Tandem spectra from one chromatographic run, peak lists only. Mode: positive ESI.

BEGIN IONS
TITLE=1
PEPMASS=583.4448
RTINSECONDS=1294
175.1563 3
177.1014 39
178.1842 4
205.2256 3
213.1847 9
221.0856 25
222.1448 3
223.2262 3
227.2689 62
257.2755 48
258.3147 6
265.2270 33
301.1924 50
302.2221 10
309.2586 29
310.2972 4
327.3097 10
345.2256 6
353.3163 13
354.3664 3
363.3733 5
371.3141 9
389.4159 6
397.3420 14
407.4167 5
415.3259 100
416.3859 22
433.1075 3
451.4736 9
452.4085 2
477.2468 7
495.4587 39
496.4543 10
539.4769 35
540.5937 9
565.3622 4
END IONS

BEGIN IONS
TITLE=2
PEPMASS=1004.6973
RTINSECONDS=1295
245.2661 4
329.1773 4
357.3184 5
371.4470 7
385.4074 10
395.3897 4
397.3492 5
425.5120 6
427.3793 5
453.4587 6
491.4944 4
493.4812 5
521.5695 6
559.7137 4
561.6238 4
563.6210 5
585.6269 4
587.6711 5
589.7139 5
613.6924 5
629.4893 5
655.7947 5
657.6360 5
697.6895 4
725.7657 5
749.8693 6
765.8757 5
767.7339 4
793.9237 5
807.9393 4
861.7176 5
889.9039 5
903.8859 6
985.9077 100
986.9261 62
987.8762 37
END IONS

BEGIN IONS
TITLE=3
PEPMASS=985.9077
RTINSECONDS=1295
391.3576 17
397.3350 15
439.4059 17
478.6682 16
493.3359 19
519.7309 15
531.5357 14
545.6661 22
547.6122 15
575.5926 16
587.6534 23
599.6253 16
614.9014 15
617.6461 16
625.7435 16
653.6342 26
667.7193 53
682.9758 17
695.7950 14
696.9035 24
699.7924 22
740.7348 29
751.5268 29
763.8984 38
765.9579 20
769.6307 24
781.7654 21
792.4324 20
806.0781 15
861.8570 25
875.8773 22
887.9951 100
888.8572 33
901.7143 23
904.8057 19
929.7180 23
END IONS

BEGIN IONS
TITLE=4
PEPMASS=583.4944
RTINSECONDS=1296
117.1457 4
161.1564 7
175.0958 5
177.1518 52
179.0903 4
205.2288 3
213.0423 6
221.2025 28
227.2048 40
228.1780 4
265.1794 36
266.2616 4
267.2626 3
301.1522 62
302.3020 10
309.3023 27
327.1740 10
345.0071 3
353.2787 14
357.3006 3
371.3836 12
389.1883 2
397.3992 15
398.4565 2
415.3984 100
416.4246 18
433.3398 3
451.4900 6
477.3140 8
478.4358 2
495.4688 42
496.5368 10
539.5254 41
540.4743 8
565.4796 3
566.3286 4
END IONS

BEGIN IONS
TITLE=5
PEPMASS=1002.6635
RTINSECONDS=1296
285.2274 4
357.2799 4
371.3646 3
397.2455 4
423.3419 4
425.3142 6
427.4639 5
439.4706 4
453.4912 4
493.4416 5
531.5595 4
545.7334 6
599.5977 5
613.6437 7
617.5849 3
627.6929 5
629.6636 6
631.6624 4
645.7505 5
663.6270 32
664.6498 13
699.6786 4
737.8943 4
749.7800 4
793.8721 5
835.8307 5
888.0903 6
889.7082 5
903.8450 4
976.0484 5
983.0013 6
983.8288 5
984.8945 6
985.9531 100
1000.3154 6
1001.1581 10
END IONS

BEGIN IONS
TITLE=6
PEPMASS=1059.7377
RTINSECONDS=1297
663.5713 1
724.4853 1
850.7874 11
937.5875 1
1008.1982 1
1009.2441 1
1022.9075 1
1024.1829 4
1024.7855 31
1039.4541 2
1040.9468 2
1042.7885 100
1056.9674 2
1058.0068 4
END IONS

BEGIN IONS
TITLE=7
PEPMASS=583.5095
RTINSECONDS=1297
117.1199 2
133.0649 43
161.1888 8
169.1287 3
175.2199 2
213.2065 5
219.1784 3
221.1746 32
222.2346 3
223.2126 5
227.2279 27
257.2302 47
258.3051 6
265.1569 30
267.2800 4
301.2773 62
302.2751 7
309.2688 26
310.2227 2
327.3400 8
353.3371 17
363.3342 7
371.3167 8
372.3897 2
389.1733 5
397.3023 8
407.3857 6
415.2912 100
416.3790 19
452.4521 3
477.3633 9
495.4038 42
496.4439 11
539.4816 35
540.3903 10
565.2917 6
END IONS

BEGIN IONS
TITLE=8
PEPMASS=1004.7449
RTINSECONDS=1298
217.1640 4
245.2648 4
257.1374 4
357.2867 5
371.4329 5
385.4448 6
397.3444 4
399.4697 4
425.3105 7
427.4308 4
453.2946 6
463.5190 4
477.5345 6
493.4254 4
517.5566 4
521.4749 5
531.7341 4
561.2630 4
577.5580 4
589.6428 5
631.5410 4
645.5613 4
657.6535 6
681.8434 6
713.7142 5
725.6017 6
739.8411 4
793.7977 5
861.7014 5
888.0451 5
889.8423 4
903.7465 6
904.9335 4
985.9400 100
986.8950 52
987.9743 40
END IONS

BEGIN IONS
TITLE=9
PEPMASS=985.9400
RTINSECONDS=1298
323.2841 32
397.6540 22
425.8423 28
437.4768 26
439.4126 29
451.5165 23
489.6520 48
534.6842 33
535.8443 30
585.7624 52
587.4114 23
597.6771 22
599.8647 37
601.6626 51
613.7491 33
627.8167 40
628.9116 24
641.4927 37
656.9130 37
657.5383 38
679.9408 22
681.9916 37
695.7070 30
725.6610 22
739.8165 29
749.5437 32
764.4503 21
822.7004 27
835.6237 38
860.0074 28
861.8749 24
887.9666 100
888.9737 78
889.9263 35
891.7453 24
903.9676 46
END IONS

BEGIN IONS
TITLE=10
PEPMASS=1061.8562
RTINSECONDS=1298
850.6976 3
851.6595 1
1024.7949 15
1025.7773 6
1042.7136 100
1043.8428 22
END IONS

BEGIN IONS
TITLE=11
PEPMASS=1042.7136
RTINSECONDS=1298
226.2034 1
244.2648 5
268.1386 3
286.1787 56
287.1718 2
376.2309 2
482.3060 1
656.4825 2
674.5795 10
675.5362 2
850.7435 68
851.7134 2
937.6207 2
989.0349 2
1006.8315 38
1007.8655 7
1024.1458 15
1024.7966 100
1025.8743 6
END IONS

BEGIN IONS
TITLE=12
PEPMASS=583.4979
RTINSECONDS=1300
133.1683 49
177.2053 43
178.2003 2
205.1447 4
213.2675 5
221.2610 29
223.2423 7
227.2614 22
257.2077 55
258.2875 6
265.2363 37
266.3310 5
301.2454 70
302.1991 7
309.1425 31
310.2458 3
311.3325 3
327.3384 12
345.3706 5
353.2607 15
363.3155 8
371.3462 8
389.2458 5
397.3513 12
407.3921 6
415.3860 100
416.3928 19
433.5058 3
451.5499 10
477.4052 7
495.4041 46
496.4849 10
539.4487 43
540.5129 9
565.3065 7
566.4225 3
END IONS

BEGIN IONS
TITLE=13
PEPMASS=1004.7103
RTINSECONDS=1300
273.3216 5
313.3690 6
367.4507 4
371.2470 6
381.4559 4
385.4312 6
399.3673 5
425.4119 7
451.5439 4
453.5046 7
463.4515 4
477.5135 4
519.5906 4
521.5328 4
531.5791 5
577.6158 4
585.7845 6
589.5751 5
613.6815 6
655.8336 4
657.6965 7
681.6895 7
699.7590 4
723.8295 5
725.6559 5
739.7077 5
749.8763 4
781.7787 4
793.6682 5
887.9905 6
889.9243 7
903.8063 7
905.8030 5
986.0009 100
987.0169 69
988.0009 42
END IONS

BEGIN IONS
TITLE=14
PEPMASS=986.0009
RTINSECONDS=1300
369.4125 12
407.4338 10
421.4471 13
447.6552 12
459.4511 11
505.5123 12
533.6534 14
587.7652 25
613.6037 18
641.7348 18
657.6937 9
668.6860 13
671.5121 17
675.4618 10
695.8447 9
723.7217 17
738.7416 11
751.7482 11
763.9059 24
768.0904 16
793.0380 9
793.7482 15
805.8858 9
809.5504 16
832.0875 16
836.5443 10
862.0377 22
888.0066 100
889.2110 19
889.9775 9
904.0161 34
911.1721 11
929.9688 11
931.0290 20
945.1213 9
968.1207 15
END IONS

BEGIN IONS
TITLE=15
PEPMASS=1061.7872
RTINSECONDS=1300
850.7376 3
1024.8640 18
1025.9207 5
1042.7290 100
1043.7657 18
END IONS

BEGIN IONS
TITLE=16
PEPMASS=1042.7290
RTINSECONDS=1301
226.1104 1
244.1516 2
268.2167 4
286.1931 41
358.1252 1
656.7324 2
674.4492 7
850.7109 59
851.5297 3
937.4184 1
999.0168 1
1006.9193 30
1007.9005 4
1022.4970 2
1024.7227 100
1025.7795 5
END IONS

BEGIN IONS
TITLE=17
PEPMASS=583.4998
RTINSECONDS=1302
133.1082 39
134.1546 3
161.1191 8
175.1449 4
213.0601 6
221.2245 31
222.2259 3
227.2611 18
257.2138 49
258.2274 7
265.1064 27
266.2385 4
267.3132 3
301.1704 56
309.2835 25
310.1928 3
311.2446 2
327.3420 11
345.0184 6
353.3261 15
363.3457 7
371.3434 6
372.3633 2
389.1360 4
397.1761 13
398.4516 3
415.3738 100
416.2878 15
451.3951 8
452.3763 2
477.2325 7
495.4144 38
496.4286 11
539.4088 32
540.4872 10
565.5063 5
END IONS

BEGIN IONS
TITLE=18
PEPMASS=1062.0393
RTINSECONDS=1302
850.7336 2
851.7820 1
1024.8024 15
1025.7939 10
1042.7615 100
1043.7898 40
END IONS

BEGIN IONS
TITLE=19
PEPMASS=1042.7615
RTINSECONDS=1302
226.1983 1
244.2353 2
268.0907 3
286.2573 48
287.0461 2
656.5720 3
674.6113 7
850.7728 59
851.7003 4
937.3006 2
988.8719 2
1006.7715 25
1007.8571 7
1018.5351 1
1024.6777 100
1025.7537 10
END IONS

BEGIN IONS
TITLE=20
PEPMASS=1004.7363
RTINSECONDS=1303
231.2883 5
357.3260 6
371.3010 5
385.2962 7
399.3810 5
411.2951 5
425.3392 8
449.5414 4
451.3200 6
453.4614 5
477.5738 4
493.5384 6
517.5564 4
519.5475 5
521.6606 5
535.4860 5
545.6302 6
559.7314 4
577.6884 5
589.4627 6
613.7262 6
657.6381 5
671.7269 5
681.8594 5
697.7233 5
713.7700 6
725.8154 8
739.7835 4
781.6978 4
888.0452 5
889.8765 6
903.7999 8
904.8719 4
985.9175 100
986.8521 64
988.0061 51
END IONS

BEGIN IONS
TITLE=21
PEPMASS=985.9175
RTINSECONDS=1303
489.7616 21
521.6120 27
527.6199 20
531.5127 26
535.5663 30
543.8548 22
549.7919 21
561.6006 30
577.5733 25
588.5536 27
599.7768 35
612.7866 35
643.5687 34
655.8124 37
667.4991 21
671.4067 22
680.7533 20
681.8472 33
697.6688 43
709.8603 27
710.9813 24
721.7305 29
723.8038 28
737.8166 36
749.8915 51
763.8323 40
805.7700 29
807.7322 36
835.8663 30
837.0768 38
877.3102 27
888.0799 100
889.0261 77
889.8339 22
892.0082 23
904.0573 40
END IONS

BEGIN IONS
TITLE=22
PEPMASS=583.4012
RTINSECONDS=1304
133.0956 47
161.0809 9
169.2092 3
175.2199 6
213.0730 10
221.1931 23
223.2760 5
257.1724 50
258.2379 6
265.1468 31
266.3114 3
293.1846 3
301.2365 61
302.2548 12
309.2072 31
310.2488 5
311.3850 3
327.2391 9
345.1792 4
353.3085 14
363.3465 8
371.4286 8
389.2945 4
397.2880 10
398.4818 3
407.2951 6
415.3259 100
416.4179 23
433.4478 3
451.5478 8
477.2455 6
495.4721 44
496.4349 10
539.4469 38
540.3974 12
565.2932 5
END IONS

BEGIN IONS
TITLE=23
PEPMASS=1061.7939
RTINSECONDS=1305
850.7961 2
1024.1721 2
1024.7874 16
1025.7329 4
1042.7161 100
1043.7736 14
END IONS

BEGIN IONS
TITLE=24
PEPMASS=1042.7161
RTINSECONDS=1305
244.2229 1
268.2787 3
286.1842 46
336.1031 2
376.2805 1
482.5612 2
656.5858 3
674.6185 8
850.6515 61
937.3664 2
1006.8956 33
1007.9561 4
1024.1907 6
1024.8092 100
1025.8573 4
END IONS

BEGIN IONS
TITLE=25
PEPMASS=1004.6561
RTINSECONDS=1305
217.2612 5
231.2769 4
371.2835 5
381.4700 4
383.2407 5
385.4429 5
399.4346 4
425.5127 7
451.5081 5
453.5198 4
463.4028 5
477.6672 4
493.2896 5
517.6295 4
521.3989 4
531.6308 5
535.5590 4
545.7733 4
563.6834 4
613.7323 4
655.7005 4
681.8909 5
699.6890 4
713.6794 4
723.6933 4
725.6198 4
781.9169 4
793.8776 6
875.8284 4
888.0046 5
889.0229 4
889.7874 5
903.9155 6
985.9647 100
986.9424 63
987.9710 19
END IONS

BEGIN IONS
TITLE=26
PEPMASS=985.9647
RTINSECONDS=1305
371.3947 24
383.4357 20
463.3925 19
489.5710 15
493.5649 16
503.7239 15
519.7221 18
543.7544 21
545.5760 22
561.7889 15
613.7309 29
615.0413 15
629.3939 18
655.7365 20
667.7996 39
671.7309 19
679.8638 14
681.7569 48
695.8605 16
709.6015 12
721.9584 27
724.6964 15
750.0053 24
750.7286 14
765.4061 18
819.6974 13
831.9117 13
835.9743 35
847.8398 20
875.8281 27
887.9216 100
888.8105 26
890.0269 29
890.9290 13
903.8406 19
905.9872 19
END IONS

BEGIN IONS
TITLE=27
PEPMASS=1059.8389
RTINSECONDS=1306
850.7071 10
992.0530 2
992.9255 2
1024.8002 42
1039.9417 1
1041.1307 2
1042.3041 11
1042.9231 100
1057.9480 3
END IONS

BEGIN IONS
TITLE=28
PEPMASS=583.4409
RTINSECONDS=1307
133.0657 39
134.0656 3
161.2040 9
175.2249 3
177.2136 38
205.0111 4
213.1030 5
221.2406 26
223.2668 3
227.2446 17
257.1938 42
258.1918 5
265.2282 32
266.2689 4
301.2687 50
302.3245 8
309.2308 24
327.2802 8
345.2328 4
353.3604 12
363.3752 6
371.3380 9
389.1523 5
397.4018 11
407.4470 5
415.2851 100
416.2994 15
433.1967 3
451.5393 8
477.2044 9
495.4012 39
496.5299 7
539.4203 32
540.4409 7
565.2139 6
566.4650 3
END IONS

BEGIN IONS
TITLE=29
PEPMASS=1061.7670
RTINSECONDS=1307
850.7731 3
1024.7828 17
1025.9030 4
1042.7842 100
1043.8191 16
END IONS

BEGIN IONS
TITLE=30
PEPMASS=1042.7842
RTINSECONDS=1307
244.2158 2
268.2029 3
286.2722 51
287.1272 1
376.3427 1
656.6039 5
674.5876 9
850.6926 69
851.7866 2
937.7144 1
988.9587 2
1006.8252 28
1007.8370 5
1024.1713 9
1024.7932 100
1025.8805 5
END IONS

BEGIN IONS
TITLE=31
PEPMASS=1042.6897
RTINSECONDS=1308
244.2449 2
268.1585 3
286.2036 42
376.3177 1
656.5939 3
674.4775 9
850.7081 65
851.7864 3
937.6669 2
990.0688 1
1006.8193 32
1007.9724 18
1022.9277 1
1024.7241 100
1025.8354 7
END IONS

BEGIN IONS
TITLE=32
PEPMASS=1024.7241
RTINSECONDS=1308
226.1695 4
240.2327 1
244.2853 10
268.1681 10
286.1303 100
318.1880 1
656.6853 2
988.7985 1
1006.8420 40
1007.9261 2
END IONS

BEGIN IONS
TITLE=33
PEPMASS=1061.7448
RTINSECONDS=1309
850.6827 3
1024.7759 17
1025.7809 5
1042.6494 100
1043.7953 13
END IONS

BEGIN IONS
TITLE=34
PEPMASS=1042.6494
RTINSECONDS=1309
244.1019 2
268.2144 3
286.2384 44
656.5700 2
674.6172 12
850.6934 67
937.3968 1
1006.8240 35
1007.9282 3
1024.7678 100
1025.8434 3
END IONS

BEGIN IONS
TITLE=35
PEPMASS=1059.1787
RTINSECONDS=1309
264.8607 9
497.5738 7
621.7131 11
643.9423 7
653.4585 8
669.5456 6
692.5168 21
757.5073 7
762.2106 27
797.6287 17
826.9470 8
852.9989 10
874.8880 6
880.9773 9
888.7977 10
903.4854 8
923.8858 16
935.7495 5
940.5599 6
956.9371 8
987.6490 24
990.3681 10
992.1021 8
992.9756 10
993.7950 6
1008.2922 10
1022.1347 14
1024.2390 11
1029.9949 6
1038.6855 9
1040.0396 42
1040.7009 39
1041.6423 15
1042.9163 16
1056.8292 100
1057.6381 36
END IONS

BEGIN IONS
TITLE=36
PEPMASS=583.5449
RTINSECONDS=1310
133.1111 41
161.1696 8
175.2253 2
177.1223 45
178.1959 3
205.0984 2
213.2123 5
221.2280 25
223.2556 4
257.2192 45
258.2975 6
265.1279 34
266.2014 3
283.2505 5
301.2559 60
302.3182 8
309.1973 22
310.1981 3
327.2996 8
345.1900 9
353.3651 13
363.3959 6
371.2928 10
389.1720 4
397.3394 8
407.3518 5
415.3196 100
416.3796 18
433.3553 3
452.5333 2
477.2698 8
495.4296 43
496.5682 6
539.4798 29
540.5439 8
565.4217 7
END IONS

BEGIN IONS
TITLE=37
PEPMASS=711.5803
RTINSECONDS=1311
161.1046 9
177.1339 35
205.0965 6
219.0829 5
221.1735 25
223.1613 7
265.2265 32
266.3309 5
309.1906 39
341.3196 59
342.2137 12
353.2799 26
354.2690 5
371.3696 8
385.3105 71
386.3796 10
397.3331 17
415.3510 10
429.3353 6
441.3376 9
447.4629 10
459.3567 100
460.4174 15
472.9589 4
491.5539 14
517.3818 4
535.6048 11
561.2165 6
579.3986 12
580.6125 4
605.3387 7
623.4545 49
624.5897 13
667.5598 43
668.6446 18
693.5165 7
END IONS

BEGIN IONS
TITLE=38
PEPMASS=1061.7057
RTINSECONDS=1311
850.7833 4
1024.7571 20
1025.8751 4
1042.1592 14
1042.7828 100
1043.7932 11
END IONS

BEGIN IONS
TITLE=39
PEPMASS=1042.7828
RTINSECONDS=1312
244.2659 1
268.2355 1
286.1226 37
656.6121 2
674.5536 7
850.7336 50
937.6346 1
989.1307 1
1006.8998 24
1008.0188 3
1024.7334 100
1025.6472 2
END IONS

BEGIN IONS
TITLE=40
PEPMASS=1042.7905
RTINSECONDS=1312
244.1991 1
268.2272 3
286.1760 48
318.2060 1
376.2906 1
656.6512 3
674.4810 10
675.6325 1
850.7065 67
851.8406 5
937.5070 2
1006.8629 32
1007.9306 21
1024.7236 100
1025.8297 13
END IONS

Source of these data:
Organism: Natrarchaeobius chitinivorans
Mass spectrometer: LTQ XL
Sample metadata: setting: hypersaline lake isolate; material: archaeal biomass lipid extract
Data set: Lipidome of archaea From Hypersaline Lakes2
